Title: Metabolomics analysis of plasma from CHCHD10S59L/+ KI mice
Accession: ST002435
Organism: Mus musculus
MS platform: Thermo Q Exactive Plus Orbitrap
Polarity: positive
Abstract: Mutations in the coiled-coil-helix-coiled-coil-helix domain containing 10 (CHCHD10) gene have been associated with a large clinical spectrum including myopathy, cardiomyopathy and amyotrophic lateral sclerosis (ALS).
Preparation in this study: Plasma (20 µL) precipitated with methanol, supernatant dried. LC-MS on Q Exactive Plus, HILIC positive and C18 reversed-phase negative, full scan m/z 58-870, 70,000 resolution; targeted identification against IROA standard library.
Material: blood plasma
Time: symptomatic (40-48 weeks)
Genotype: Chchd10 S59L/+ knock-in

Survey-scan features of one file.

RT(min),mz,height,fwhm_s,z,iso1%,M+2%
2.84,245.075,1.1e6,7,-,-,-
2.84,73.029,1.9e5,3,-,-,-
2.87,74.061,6.5e5,2,-,-,-
2.87,70.066,4.6e5,3,-,-,-
2.87,73.029,2.0e5,6,-,-,-
2.88,72.082,5.7e5,11,-,-,-
2.89,283.264,3.1e5,15,-,-,-
2.90,520.340,4.4e5,9,-,-,-
2.90,496.340,4.0e5,9,-,-,-
2.91,74.061,6.9e5,1,-,-,-
2.91,120.102,3.6e5,8,-,-,-
2.92,258.109,6.0e5,7,-,-,-
2.92,342.141,1.1e6,4,-,-,-
2.92,364.123,4.4e5,4,1,13,-
2.93,286.102,2.1e5,6,-,-,-
2.94,150.055,2.2e5,4,-,-,-
2.95,285.099,1.6e6,6,-,-,-
2.95,340.322,1.2e6,14,-,-,-
2.95,112.076,8.1e5,10,-,-,-
2.95,74.061,7.7e5,3,-,-,-
2.95,344.344,6.2e5,15,1,15,-
2.95,603.537,4.9e5,15,1,42,16
2.95,151.097,3.3e5,53,-,-,-
2.95,364.322,2.9e5,15,1,29,-
2.95,601.521,2.0e5,14,-,-,-
2.95,217.119,1.4e6,6,-,-,-
2.95,262.177,3.5e5,5,-,-,-
2.96,70.066,4.6e5,2,-,-,-
2.98,74.061,5.7e5,2,-,-,-
2.99,190.050,1.3e6,8,-,-,-
2.99,341.326,2.8e5,15,-,-,-
2.99,73.029,1.9e5,2,-,-,-
3.00,114.092,6.3e5,50,-,-,-
3.00,127.073,3.7e5,7,-,-,-
3.00,240.079,2.2e5,5,-,-,-
3.01,72.082,4.9e5,6,-,-,-
3.01,314.306,2.0e5,14,-,-,-
3.02,120.102,3.4e5,20,-,-,-
3.02,174.022,2.3e5,5,-,-,-
3.02,371.229,9.1e5,7,1,19,-
3.02,575.505,2.9e5,17,-,-,-
3.02,416.287,1.9e5,7,-,-,-
3.03,334.239,2.9e5,11,-,-,-
3.05,130.062,6.1e5,7,1,5,-
3.06,342.141,1.2e6,2,1,13,-
3.06,364.123,4.9e5,3,1,19,-
3.07,228.269,6.0e5,13,-,-,-
3.07,83.061,1.5e6,139,-,-,-
3.07,214.156,5.1e5,9,1,16,-
3.08,154.123,2.5e5,10,-,-,-
3.08,125.016,2.7e5,7,-,-,-
3.09,302.216,4.6e5,15,-,-,-
3.09,207.058,2.2e5,7,-,-,-
3.11,296.170,5.8e5,5,1,12,-
3.11,84.045,7.9e5,4,1,6,-
3.11,245.075,3.1e5,6,-,-,-
3.11,335.096,2.9e5,4,-,-,-
3.11,171.077,2.0e5,5,-,-,-
3.11,748.531,5.5e5,27,1,56,-
3.12,300.200,7.5e5,11,1,18,-
3.13,90.038,2.9e5,6,-,-,-
3.14,143.082,2.4e5,7,-,-,-
3.15,132.048,2.6e5,6,-,-,-
3.15,108.048,1.9e5,6,-,-,-
3.15,258.207,4.4e5,11,1,18,-
3.16,188.071,2.3e5,9,-,-,-
3.17,274.184,3.3e5,12,-,-,-
3.19,126.092,2.7e5,5,-,-,-
3.19,187.087,2.6e5,11,-,-,-
3.19,84.082,2.6e5,7,-,-,-
3.20,198.124,4.5e5,6,-,-,-
3.20,213.124,3.1e5,5,1,13,-
3.20,276.193,2.2e5,5,-,-,-
3.20,448.292,2.2e5,64,-,-,-
3.20,778.577,3.3e5,14,1,47,-
3.20,790.541,3.0e5,27,-,-,-
3.23,793.561,1.9e5,8,-,-,-
3.27,112.076,5.5e5,9,-,-,-
3.27,342.140,5.8e5,3,1,14,-
3.28,364.122,2.4e5,3,1,15,-
3.28,774.546,2.3e5,27,-,-,-
3.29,120.066,1.2e6,13,-,-,-
3.29,74.061,6.8e5,22,-,-,-
3.29,219.175,4.3e5,12,-,-,-
3.29,776.562,3.5e5,28,1,54,-
3.31,224.113,5.3e5,12,-,-,-
3.31,113.054,3.5e5,1,-,-,-
3.33,290.154,2.3e5,6,1,23,-
3.35,181.098,7.2e5,6,-,-,-
3.35,750.546,3.6e5,12,-,-,-
3.35,95.025,2.1e5,3,-,-,-
3.35,764.526,7.8e5,25,1,49,-
3.35,120.102,3.3e5,2,-,-,-
3.36,752.562,2.4e5,18,-,-,-
3.36,384.116,2.2e5,5,1,19,-
3.37,266.075,6.4e5,9,-,-,-
3.37,312.202,4.2e5,8,1,16,-
3.37,218.212,2.8e5,11,-,-,-
3.37,199.064,1.8e5,7,-,-,-
3.38,100.076,3.2e5,23,-,-,-
